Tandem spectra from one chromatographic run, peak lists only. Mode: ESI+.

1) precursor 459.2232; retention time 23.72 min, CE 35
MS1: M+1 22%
**Dominant (over 50%)** 175.1852
**Major (15 to 50%)** 192.9136
**Minor (4 to 15%)** 441.2357 440.3561 288.0989 306.3344 423.2413

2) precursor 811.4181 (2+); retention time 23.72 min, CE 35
**Dominant (over 50%)** 736.2767 736.9337 680.0908
**Major (15 to 50%)** 737.6167 1164.5667 788.6058 722.6234 1165.5693 787.8308 681.0101
**Minor (4 to 15%)** 1065.4452 793.1675 666.4418 665.7547

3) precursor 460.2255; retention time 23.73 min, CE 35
**Dominant (over 50%)** 441.9329
**Major (15 to 50%)** 429.0164
**Minor (4 to 15%)** 443.9538 427.0383 413.0328

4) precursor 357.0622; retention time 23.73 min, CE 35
**Dominant (over 50%)** 339.0263
**Minor (4 to 15%)** 341.0595 325.0908

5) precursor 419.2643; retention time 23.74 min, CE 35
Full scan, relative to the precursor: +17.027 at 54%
**Dominant (over 50%)** 257.1880 401.3570 378.0077 396.1013
**Major (15 to 50%)** 274.8719 377.0919 333.1576 387.1526 375.0673 363.2803 315.2584 361.2116 400.3999 359.6559

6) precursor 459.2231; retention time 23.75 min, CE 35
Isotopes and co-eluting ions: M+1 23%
**Dominant (over 50%)** 175.1246
**Major (15 to 50%)** 192.9370
**Minor (4 to 15%)** 211.0826 441.0887 440.2225 133.0801 306.2493 415.1154 288.2596

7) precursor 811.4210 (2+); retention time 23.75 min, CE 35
**Dominant (over 50%)** 737.0731 736.3310 680.1415
**Major (15 to 50%)** 788.1057 1164.5930 722.6070
**Minor (4 to 15%)** 1165.5933 681.0939 665.7602 666.4957 1065.5037 793.1910 1221.5521 801.5976

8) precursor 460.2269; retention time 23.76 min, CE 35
**Dominant (over 50%)** 441.9745
**Minor (4 to 15%)** 429.1571 444.0395 426.9760 428.5127 445.2589

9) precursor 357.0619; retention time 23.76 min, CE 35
**Dominant (over 50%)** 339.0398
**Minor (4 to 15%)** 340.9792 325.0461

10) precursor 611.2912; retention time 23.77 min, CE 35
**Dominant (over 50%)** 398.2665 449.1937
**Major (15 to 50%)** 397.2530 448.2118 578.2509 450.2648 399.2629
**Minor (4 to 15%)** 195.0550 437.1342 366.2697 369.3077 579.3727 368.2158 365.2433

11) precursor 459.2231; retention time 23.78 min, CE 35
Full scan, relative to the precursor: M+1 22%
**Dominant (over 50%)** 443.0323 441.1191 415.1666 175.1574
**Major (15 to 50%)** 211.1991 288.0288 297.2478 427.1276 373.1768 443.9503 399.1657 441.9091 398.4900 402.1252

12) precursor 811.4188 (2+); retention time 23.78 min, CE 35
**Dominant (over 50%)** 737.1606 736.3141 680.0746
**Major (15 to 50%)** 1164.5681 787.9538 1165.4978 722.6743 665.9694
**Minor (4 to 15%)** 1065.4331 681.0137 788.6312 793.2597 1221.6351 987.6423

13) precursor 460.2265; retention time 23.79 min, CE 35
**Dominant (over 50%)** 441.9628
**Minor (4 to 15%)** 428.9902 444.0197 427.0983

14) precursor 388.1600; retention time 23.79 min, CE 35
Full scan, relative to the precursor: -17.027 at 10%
**Dominant (over 50%)** 334.9902 230.9332
**Major (15 to 50%)** 213.1028 249.1003 353.0695
**Minor (4 to 15%)** 127.1263 317.0467 352.0915 189.0857 373.0244 266.0406 369.9879 355.0573

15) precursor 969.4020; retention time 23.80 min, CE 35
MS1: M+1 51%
**Dominant (over 50%)** 789.1657 645.0760 937.1671 919.2780
**Major (15 to 50%)** 807.1988 950.8342 775.3500 757.2677 612.9561 806.4999 492.2723 951.4855
**Minor (4 to 15%)** 814.2569 893.2664

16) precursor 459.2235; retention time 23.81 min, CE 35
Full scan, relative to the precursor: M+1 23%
**Dominant (over 50%)** 175.1249
**Major (15 to 50%)** 193.0262 441.3394 211.0095
**Minor (4 to 15%)** 415.1302 443.1432 373.0780 440.5188 306.2375 432.2743 288.2570 442.5067 422.8700

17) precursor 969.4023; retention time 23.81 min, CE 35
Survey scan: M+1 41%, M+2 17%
**Dominant (over 50%)** 789.2653 951.0851 806.9229 645.1601 937.2521 919.2323 757.2511
**Major (15 to 50%)** 775.2474 492.1859 846.2015 636.3284 613.0899
**Minor (4 to 15%)** 814.3238 933.1030

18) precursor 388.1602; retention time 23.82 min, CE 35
**Dominant (over 50%)** 334.9829 230.9687
**Major (15 to 50%)** 213.0985 249.0803
**Minor (4 to 15%)** 352.8655 127.1203 317.1814 248.2189 352.0810 189.0930 266.0328

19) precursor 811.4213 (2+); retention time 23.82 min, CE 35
**Dominant (over 50%)** 736.5767
**Major (15 to 50%)** 680.5626 679.7911 737.5131
**Minor (4 to 15%)** 1164.5350 787.8798 666.0783 722.6631 788.5667 1165.6145 1221.6726 793.2529 1065.4574 987.5007

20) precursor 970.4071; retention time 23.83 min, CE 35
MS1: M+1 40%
**Dominant (over 50%)** 645.0591 806.9999 789.1776 937.2586 951.1208 938.2690
**Major (15 to 50%)** 952.1353 919.2914 808.1678 775.1785 492.1313 757.2995 920.2540 790.0733

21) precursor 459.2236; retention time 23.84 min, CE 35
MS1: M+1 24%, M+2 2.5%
**Dominant (over 50%)** 441.1514 415.2198
**Major (15 to 50%)** 211.0586 288.1840 442.4086 409.9691 399.1082
**Minor (4 to 15%)** 443.2208 329.2386 290.2748 133.1756 235.0618 297.0498 443.9501

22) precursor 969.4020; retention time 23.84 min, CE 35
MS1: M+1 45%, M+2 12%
**Dominant (over 50%)** 937.1888 807.0043 645.2105 951.3006 919.2305 789.1594
**Major (15 to 50%)** 492.2377 757.3190 775.2689 613.1771
**Minor (4 to 15%)** 644.5931 846.2615 814.2408 636.2746

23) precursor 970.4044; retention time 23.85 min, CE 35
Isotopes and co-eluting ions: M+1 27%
**Dominant (over 50%)** 645.1461 807.0861 937.1473
**Major (15 to 50%)** 951.2048 789.1701 492.1808 938.1461 919.1964 920.1907 808.2357 613.1277 952.2309 775.1829 757.1831

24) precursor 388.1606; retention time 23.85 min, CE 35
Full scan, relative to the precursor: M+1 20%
**Dominant (over 50%)** 334.9813 230.9532
**Major (15 to 50%)** 213.0331 249.1137 352.8944
**Minor (4 to 15%)** 317.1761 127.0620 266.1143 189.0494 352.0833

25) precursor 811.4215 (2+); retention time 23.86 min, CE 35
**Dominant (over 50%)** 736.6093
**Major (15 to 50%)** 680.1066 737.5588 788.0980
**Minor (4 to 15%)** 1164.5685 722.6693 1165.5815 1065.4514 681.0796 666.4775 801.7233 793.1283 665.8102 1221.5669

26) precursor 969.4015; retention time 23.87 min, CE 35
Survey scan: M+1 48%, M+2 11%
**Dominant (over 50%)** 937.2377 645.0700 807.2683 919.2971 951.3987 789.1876 757.1439 492.2134
**Major (15 to 50%)** 613.0627 775.2774 806.5901
**Minor (4 to 15%)** 950.7818 814.0677 774.5253

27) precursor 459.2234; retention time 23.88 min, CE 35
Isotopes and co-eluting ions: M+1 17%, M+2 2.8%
**Dominant (over 50%)** 415.0667 175.2072 441.1388
**Major (15 to 50%)** 288.0309 443.1616 317.2072 297.3492 440.3730 399.2822 237.2002 265.1743 373.0622
**Minor (4 to 15%)** 431.0989 400.3253

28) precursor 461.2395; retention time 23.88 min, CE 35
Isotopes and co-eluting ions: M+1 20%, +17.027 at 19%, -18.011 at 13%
**Dominant (over 50%)** 443.1633
**Major (15 to 50%)** 429.4710
**Minor (4 to 15%)** 445.2126 417.0661 213.1119 401.1959 430.2067 299.0191 433.2598 338.2236 339.1405 425.2258 451.9367 446.7230

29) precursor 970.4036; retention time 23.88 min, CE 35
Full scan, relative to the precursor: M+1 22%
**Dominant (over 50%)** 807.0624 645.2094 937.1926 951.1623 789.1684
**Major (15 to 50%)** 919.2521 938.2454 492.2547 775.2637 808.1613 920.2164 757.1983 758.1649 646.2112

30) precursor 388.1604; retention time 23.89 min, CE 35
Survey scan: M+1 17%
**Dominant (over 50%)** 334.9491 230.9728
**Major (15 to 50%)** 213.1004 249.0188
**Minor (4 to 15%)** 127.0682 352.9572 317.1378 248.1972 189.1483 352.1357 266.1099 372.9827

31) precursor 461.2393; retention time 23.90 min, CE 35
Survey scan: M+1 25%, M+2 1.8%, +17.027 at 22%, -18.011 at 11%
**Dominant (over 50%)** 442.9603
**Major (15 to 50%)** 425.0800
**Minor (4 to 15%)** 401.1142 417.2221 413.7520 213.2625 415.1295 429.9998 445.1339 431.6501 387.0161 389.2710 297.0158 372.8791

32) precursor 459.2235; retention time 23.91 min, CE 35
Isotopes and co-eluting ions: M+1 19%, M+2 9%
**Dominant (over 50%)** 441.1538 175.2123 398.8482 210.9363 444.0736 415.2002 416.3336
**Major (15 to 50%)** 443.2711 417.1649 193.1678 223.2423 445.2836 271.1816 426.8157

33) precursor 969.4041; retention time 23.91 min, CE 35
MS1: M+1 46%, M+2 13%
**Dominant (over 50%)** 937.4153 645.1736 919.2736 807.0969 951.2974
**Major (15 to 50%)** 757.2510 789.1584 775.1618 936.6087 806.3539 492.1787 613.2502
**Minor (4 to 15%)** 950.6124 915.0370

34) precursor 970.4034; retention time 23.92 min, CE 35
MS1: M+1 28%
**Dominant (over 50%)** 938.2099 952.1669 920.1663 808.1343 790.2666 758.2639 646.1508 937.3378 789.2199
**Major (15 to 50%)** 644.9499 757.1469 493.1999 807.2684 614.1318

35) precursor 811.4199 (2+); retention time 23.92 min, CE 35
**Dominant (over 50%)** 736.5992
**Major (15 to 50%)** 680.5590 679.8383 788.0831 737.4713
**Minor (4 to 15%)** 1164.5436 722.5923 666.1027 1165.5811 793.2151 1221.5920 1065.4604 801.9907 1066.5066

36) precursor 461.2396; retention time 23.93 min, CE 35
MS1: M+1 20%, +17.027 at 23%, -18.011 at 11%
**Dominant (over 50%)** 442.9016
**Major (15 to 50%)** 213.1207 195.1556
**Minor (4 to 15%)** 417.1220 249.0429 425.1267 429.9941 445.0077 419.7209 406.7595

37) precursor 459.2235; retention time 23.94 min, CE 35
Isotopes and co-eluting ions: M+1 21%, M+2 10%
**Dominant (over 50%)** 443.0486
**Major (15 to 50%)** 440.4196 288.1665 415.1491 193.0508 355.2754 175.2239 441.1654 397.1102 356.3729 324.8713 144.0909 373.2280 413.1418

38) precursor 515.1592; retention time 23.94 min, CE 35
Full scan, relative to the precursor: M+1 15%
**Dominant (over 50%)** 429.0666 471.0675
**Major (15 to 50%)** 267.0837
**Minor (4 to 15%)** 411.1052 265.1723

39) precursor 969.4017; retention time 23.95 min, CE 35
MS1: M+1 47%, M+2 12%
**Dominant (over 50%)** 951.1002 937.2900 789.5052 919.2156 757.2427 807.0287 775.2241 645.2786
**Major (15 to 50%)** 788.7897 492.2068 947.0171
**Minor (4 to 15%)** 901.2177 918.5422 954.5281

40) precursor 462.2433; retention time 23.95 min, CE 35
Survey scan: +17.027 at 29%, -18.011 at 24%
**Dominant (over 50%)** 444.1157 446.1239
**Major (15 to 50%)** 430.9748 446.9713 402.0013 443.5093 421.0912 434.4738 453.3709
**Minor (4 to 15%)** 325.4021 286.0473 418.2426 337.7336 432.5143

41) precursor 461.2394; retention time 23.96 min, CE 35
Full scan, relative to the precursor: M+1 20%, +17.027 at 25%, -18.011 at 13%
**Dominant (over 50%)** 442.9942
**Major (15 to 50%)** 213.2713
**Minor (4 to 15%)** 177.1733 298.9856 430.0985 445.2031 417.1556 400.9302 425.2392 446.0838 429.3239 195.1853

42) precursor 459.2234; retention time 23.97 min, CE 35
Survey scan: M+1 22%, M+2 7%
**Dominant (over 50%)** 441.1402 442.7755
**Major (15 to 50%)** 415.2197 414.4954 288.0008 413.2940 211.1268 373.2733 265.0285 361.8268 209.0934 397.1901 399.1897
**Minor (4 to 15%)** 225.2184

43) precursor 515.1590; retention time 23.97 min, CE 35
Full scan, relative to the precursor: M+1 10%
**Dominant (over 50%)** 429.1364 471.0759
**Major (15 to 50%)** 267.0563
**Minor (4 to 15%)** 470.2761 411.2205 265.0906 497.0895 327.0344

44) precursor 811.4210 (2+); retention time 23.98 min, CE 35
**Dominant (over 50%)** 737.0821 736.2875 680.0796
**Major (15 to 50%)** 788.1949 1164.4725 722.6616 1165.5413 793.1805
**Minor (4 to 15%)** 1065.4082 680.8970 665.8652 801.7523 666.6091 1221.5555

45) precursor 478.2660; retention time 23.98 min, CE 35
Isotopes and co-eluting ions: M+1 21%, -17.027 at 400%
**Dominant (over 50%)** 460.3479
**Major (15 to 50%)** 434.0956 431.7480 461.1773 451.0716 446.1333 462.9533 450.0399 468.9444
**Minor (4 to 15%)** 346.2080 321.1576 459.3405 388.8419 342.3001

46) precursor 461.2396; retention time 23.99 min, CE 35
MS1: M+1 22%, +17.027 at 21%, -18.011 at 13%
**Dominant (over 50%)** 443.0302
**Major (15 to 50%)** 213.1581 417.0551 445.0314
**Minor (4 to 15%)** 177.1970 429.9383 194.9844 424.9872 375.2018 444.2979 427.8950 298.8147 401.0726

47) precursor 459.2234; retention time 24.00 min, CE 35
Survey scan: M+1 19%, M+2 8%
**Dominant (over 50%)** 443.0196 441.2382 440.3073 175.1437
**Major (15 to 50%)** 211.0529 373.1042 429.2136 445.1262 415.1046 288.1644 193.1233 443.9946 417.0990 297.1490

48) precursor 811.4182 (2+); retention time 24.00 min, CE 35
**Dominant (over 50%)** 736.5937
**Major (15 to 50%)** 680.0710 737.4813 788.2126 1164.5613
**Minor (4 to 15%)** 1165.5420 665.8324 681.0045 722.3752 723.0689 666.5102 987.5130 1065.5121 1221.6106

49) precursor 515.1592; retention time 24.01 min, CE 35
**Dominant (over 50%)** 429.0884 471.2930
**Major (15 to 50%)** 267.1121
**Minor (4 to 15%)** 497.1464 411.1343 265.1277 323.0645 327.1104

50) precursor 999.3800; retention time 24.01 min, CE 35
**Dominant (over 50%)** 812.2721
**Major (15 to 50%)** 813.2545
**Minor (4 to 15%)** 980.3636 743.2380 981.2897 899.3223 837.2891 570.1843 805.2557

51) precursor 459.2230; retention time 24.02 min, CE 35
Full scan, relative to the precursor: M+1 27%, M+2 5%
**Dominant (over 50%)** 441.0078
**Major (15 to 50%)** 443.1069 427.1619 415.0191 373.1429 431.0097 444.0310 343.0439 423.2170 270.3269 288.2330 297.2739 434.8208 211.1534

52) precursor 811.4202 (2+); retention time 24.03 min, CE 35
**Dominant (over 50%)** 736.6057
**Major (15 to 50%)** 679.8206 680.5693 737.5080 788.1266 1164.4719
**Minor (4 to 15%)** 666.1059 722.6232 1165.5750 1221.7272 1065.4893 793.1974 801.6754 1042.6425

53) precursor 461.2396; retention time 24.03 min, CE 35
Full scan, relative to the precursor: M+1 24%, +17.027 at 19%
**Dominant (over 50%)** 442.9208
**Major (15 to 50%)** 444.9652
**Minor (4 to 15%)** 429.9447 417.1328 213.2219 375.0983 425.1414

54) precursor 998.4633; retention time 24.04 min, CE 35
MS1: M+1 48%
**Dominant (over 50%)** 812.2378
**Minor (4 to 15%)** 899.2567 743.2697 980.3263 570.1488

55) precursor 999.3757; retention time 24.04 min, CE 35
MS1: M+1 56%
**Dominant (over 50%)** 812.2455
**Major (15 to 50%)** 813.3704
**Minor (4 to 15%)** 837.1934 980.5106 805.2373 819.0200 743.1047 899.3566 967.2439 900.4209 981.4253 744.2759 715.1641

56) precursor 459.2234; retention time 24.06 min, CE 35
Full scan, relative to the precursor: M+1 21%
**Dominant (over 50%)** 373.0512 415.1389 441.0907 442.9353 288.2648
**Major (15 to 50%)** 443.9980 413.0918 427.1331 397.2061 399.2001 322.2165 442.0867
**Minor (4 to 15%)** 417.2596 450.0076

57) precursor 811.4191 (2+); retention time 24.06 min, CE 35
**Dominant (over 50%)** 736.5991
**Major (15 to 50%)** 680.0655 737.4800 1164.5378 788.1509
**Minor (4 to 15%)** 666.0239 1165.5685 723.0887 1065.4916 722.3841 1221.6053 987.5746 793.1769 801.6896

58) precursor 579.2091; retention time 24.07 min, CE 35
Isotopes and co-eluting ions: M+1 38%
**Dominant (over 50%)** 549.5153 569.5187
**Major (15 to 50%)** 367.2510 550.4832 570.4132
**Minor (4 to 15%)** 547.2622 561.2546 307.2449 521.1063 335.2198 457.5582

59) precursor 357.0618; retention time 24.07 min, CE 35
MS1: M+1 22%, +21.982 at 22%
**Dominant (over 50%)** 339.0790
**Minor (4 to 15%)** 341.0653 325.0348

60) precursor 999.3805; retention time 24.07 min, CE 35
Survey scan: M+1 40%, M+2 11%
**Dominant (over 50%)** 812.2621
**Major (15 to 50%)** 813.3448 837.1101 819.1802 805.2329
**Minor (4 to 15%)** 981.3254 967.2432 980.4573 743.1588 899.2241 787.1454 715.2149 949.3113 900.3192

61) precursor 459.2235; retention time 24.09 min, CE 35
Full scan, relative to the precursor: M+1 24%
**Dominant (over 50%)** 373.2297 443.0748 441.0897 415.0680
**Major (15 to 50%)** 175.2040 398.8919 423.1267 427.1030
**Minor (4 to 15%)** 287.9764 408.0026 281.0238 449.4495 410.1497 322.0338

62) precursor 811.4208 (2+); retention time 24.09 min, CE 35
**Dominant (over 50%)** 736.5970
**Major (15 to 50%)** 680.0649 1164.5430
**Minor (4 to 15%)** 737.5490 722.6188 788.5771 787.8922 681.0522 1165.6282 801.7304 665.8036 1065.4738 666.5327 793.5553

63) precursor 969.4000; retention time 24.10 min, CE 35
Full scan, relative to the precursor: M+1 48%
**Dominant (over 50%)** 937.1999 807.2455 919.2646 775.1766
**Major (15 to 50%)** 951.2764 757.1544 645.2501 789.2670 613.1653
**Minor (4 to 15%)** 814.2068 806.5633 796.2080 828.1835 883.3364

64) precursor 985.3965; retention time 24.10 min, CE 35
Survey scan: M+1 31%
**Dominant (over 50%)** 805.1093 967.3726 823.1523
**Major (15 to 50%)** 846.1833 966.7327 953.3923 791.3262 773.0514 763.3792
**Minor (4 to 15%)** 901.9189 952.1992 805.7461 914.6194 949.0721

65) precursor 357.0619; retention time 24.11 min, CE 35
**Dominant (over 50%)** 339.0575
**Minor (4 to 15%)** 341.0885 324.9912

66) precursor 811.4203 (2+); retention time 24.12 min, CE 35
**Dominant (over 50%)** 736.3922 737.0600 680.0786
**Major (15 to 50%)** 1164.5332 788.1649 666.0820
**Minor (4 to 15%)** 681.0380 1165.5522 722.3941 793.6860 723.2397 987.5569 1065.4929 801.7244

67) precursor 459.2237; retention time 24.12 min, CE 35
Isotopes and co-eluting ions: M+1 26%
**Dominant (over 50%)** 373.0658 442.9902 427.1721 415.0748
**Major (15 to 50%)** 441.2368 444.0836 370.8736 399.1717 295.1679 175.1950 417.2868 431.2708 440.4929 442.0888

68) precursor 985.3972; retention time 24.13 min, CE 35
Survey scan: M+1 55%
**Dominant (over 50%)** 967.0361 805.2612
**Major (15 to 50%)** 823.4896 935.3173 953.4169 845.9049 773.3228 791.0247 652.2149 792.9044 661.2219
**Minor (4 to 15%)** 882.7715 670.3800 903.1747

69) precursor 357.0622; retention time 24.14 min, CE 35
**Dominant (over 50%)** 339.0349
**Minor (4 to 15%)** 340.9927 325.0775

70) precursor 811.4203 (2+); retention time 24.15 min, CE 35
**Dominant (over 50%)** 737.0133 736.3324 680.0573
**Major (15 to 50%)** 1164.4951 788.5596 681.0353 722.6917 1165.5300
**Minor (4 to 15%)** 787.9263 801.7720 793.2256 1065.4624 1221.5625 665.8513

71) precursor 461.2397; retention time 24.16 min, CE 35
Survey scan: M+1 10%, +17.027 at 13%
**Dominant (over 50%)** 443.0293 213.2139
**Major (15 to 50%)** 177.2164 442.4256 195.1266 303.1729 445.0333 425.2453 248.9824
**Minor (4 to 15%)** 417.2325 430.0182 407.1902 285.2234 428.2265

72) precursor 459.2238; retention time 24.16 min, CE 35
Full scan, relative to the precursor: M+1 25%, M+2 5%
**Dominant (over 50%)** 441.1330 415.1148 373.1223
**Major (15 to 50%)** 175.2088 442.9874 398.8085 431.1909
**Minor (4 to 15%)** 416.1410 288.1662 401.1533 440.1979 435.4716 267.0147 432.3222

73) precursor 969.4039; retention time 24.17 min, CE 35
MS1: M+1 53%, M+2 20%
**Dominant (over 50%)** 937.1862 775.3405 807.1754
**Major (15 to 50%)** 919.4150 613.2586 645.0930 951.2621 757.2031 789.2488
**Minor (4 to 15%)** 814.3481 652.3661 846.1755 774.5995 796.1948

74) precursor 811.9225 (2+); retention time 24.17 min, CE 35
**Dominant (over 50%)** 736.9705
**Major (15 to 50%)** 680.2739
**Minor (4 to 15%)** 681.0395 1165.5704 788.3589 722.8145 789.0455 666.2466 738.0031 793.7007 802.1707 1164.7051 1222.5913 1166.5820

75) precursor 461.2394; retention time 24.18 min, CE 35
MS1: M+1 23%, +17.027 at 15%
**Dominant (over 50%)** 213.0502 177.2039 442.9105 195.1735
**Major (15 to 50%)** 249.0031 425.1746
**Minor (4 to 15%)** 417.0973 303.3098 231.0289 407.1654 255.2060 399.0439 389.1395 430.0422

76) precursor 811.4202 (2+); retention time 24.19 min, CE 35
**Dominant (over 50%)** 736.6044
**Major (15 to 50%)** 680.1108 737.4622 788.0294
**Minor (4 to 15%)** 1164.5607 666.1845 722.6265 1165.5398 681.0797 1065.5037 801.7687 793.6601 727.7735 1221.5226

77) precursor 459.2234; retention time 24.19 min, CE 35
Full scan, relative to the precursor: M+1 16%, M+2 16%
**Dominant (over 50%)** 441.0742 443.0158
**Major (15 to 50%)** 175.1009 398.8720 373.1942 444.0734 442.2052 435.8354 417.1523 309.2697 415.1542 401.3195 423.2589 329.1210

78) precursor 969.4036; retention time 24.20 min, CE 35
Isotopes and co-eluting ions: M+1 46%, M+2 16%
**Dominant (over 50%)** 937.3069 807.2037 775.3196
**Major (15 to 50%)** 613.1508 645.1743 919.2668
**Minor (4 to 15%)** 757.3034 814.2745 951.1591 684.2714 652.1517 774.4885 789.2766 739.2833

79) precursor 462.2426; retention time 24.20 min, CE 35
**Dominant (over 50%)** 444.0212
**Major (15 to 50%)** 430.8321 214.0502
**Minor (4 to 15%)** 414.8649 446.0204 418.1270 238.1435 304.0594 375.2778 407.7295 357.1996 387.0109 295.2237 213.0861

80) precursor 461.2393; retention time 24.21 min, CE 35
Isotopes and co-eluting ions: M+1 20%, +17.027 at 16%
**Dominant (over 50%)** 213.2056 177.2117 442.8611
**Major (15 to 50%)** 248.8831 425.0518
**Minor (4 to 15%)** 231.1065 407.1713 303.1989 417.2566

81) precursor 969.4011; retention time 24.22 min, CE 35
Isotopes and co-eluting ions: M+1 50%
**Dominant (over 50%)** 937.2470 775.1927 807.2703
**Major (15 to 50%)** 613.2353 645.1531 919.2106
**Minor (4 to 15%)** 757.2130 814.3277 684.2240 901.1863 806.6297 951.2958 652.2594 846.0966

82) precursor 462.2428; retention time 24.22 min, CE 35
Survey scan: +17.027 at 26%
**Dominant (over 50%)** 443.9676
**Major (15 to 50%)** 214.1623
**Minor (4 to 15%)** 213.1541 431.0514 445.9756 429.0103 418.1278 196.1839 304.3689 408.2160 425.7123 250.0866 415.9465 447.0045

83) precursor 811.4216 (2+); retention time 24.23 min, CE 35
**Dominant (over 50%)** 736.6033
**Major (15 to 50%)** 680.5121 679.8044 788.1057 737.5046 1164.4949
**Minor (4 to 15%)** 666.1103 1165.4817 722.4150 793.5882 801.6860 1065.5696 1221.5413 723.1565

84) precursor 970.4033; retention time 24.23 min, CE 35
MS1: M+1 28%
**Dominant (over 50%)** 937.2596 807.1993 775.2502 938.2512
**Major (15 to 50%)** 808.3436 776.2305 613.1785 645.2183 614.2067
**Minor (4 to 15%)** 646.2225 814.2106 919.2645 757.2291 684.2451

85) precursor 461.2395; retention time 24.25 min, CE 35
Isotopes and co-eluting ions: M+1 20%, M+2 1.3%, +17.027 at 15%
**Dominant (over 50%)** 213.1670 177.2295 195.0653
**Major (15 to 50%)** 442.9857 248.8970 425.0784
**Minor (4 to 15%)** 407.2688 231.0542 442.2626 398.9219 303.3528

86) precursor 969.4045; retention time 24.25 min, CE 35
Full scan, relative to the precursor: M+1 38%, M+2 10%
**Dominant (over 50%)** 937.1888 807.1871 775.1568
**Major (15 to 50%)** 613.1667 645.2541
**Minor (4 to 15%)** 814.2739 919.2537 901.2734 652.1067 684.1061 757.2959 846.2214 739.1830 595.2977

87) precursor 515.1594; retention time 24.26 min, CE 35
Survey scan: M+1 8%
**Dominant (over 50%)** 471.1157
**Major (15 to 50%)** 429.0870
**Minor (4 to 15%)** 267.1137 309.0587

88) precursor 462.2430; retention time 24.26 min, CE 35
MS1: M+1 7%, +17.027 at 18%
**Dominant (over 50%)** 443.8615
**Major (15 to 50%)** 214.1777 213.1740 177.1959 196.1365
**Minor (4 to 15%)** 195.1109 418.2223 429.0706 426.0302 431.0702 250.1159 408.2164 445.8380 446.8336

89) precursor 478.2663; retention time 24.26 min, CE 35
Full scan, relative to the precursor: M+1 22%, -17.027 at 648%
**Dominant (over 50%)** 460.1595 450.2620
**Major (15 to 50%)** 434.9456 448.2626 230.1010 295.9617 325.6727 461.4397 159.0526 446.2540 286.3100 407.2188 469.2750 309.9976

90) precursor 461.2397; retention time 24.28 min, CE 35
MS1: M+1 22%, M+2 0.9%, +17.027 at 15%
**Dominant (over 50%)** 213.0912 177.1682 195.0989 443.1001
**Major (15 to 50%)** 248.9591 424.9676
**Minor (4 to 15%)** 442.2635 407.1507 231.0033 303.2436 381.2130 417.1743

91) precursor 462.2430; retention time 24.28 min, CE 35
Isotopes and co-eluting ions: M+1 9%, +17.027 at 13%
**Dominant (over 50%)** 443.9243
**Major (15 to 50%)** 214.1599
**Minor (4 to 15%)** 178.1622 213.1888 445.9889 431.0356 177.1879 194.9939 418.2854 426.0685 428.9673 304.0847

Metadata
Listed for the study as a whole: Allium tuberosum, Allium fistulosum x Allium tuberosum, Allium fistulosum, blank sample
Mass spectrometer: LTQ-FT (Thermo Fisher Scientific)
This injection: organism: Allium tuberosum; cultivar: Kinumidori; tissue: leaf
Project: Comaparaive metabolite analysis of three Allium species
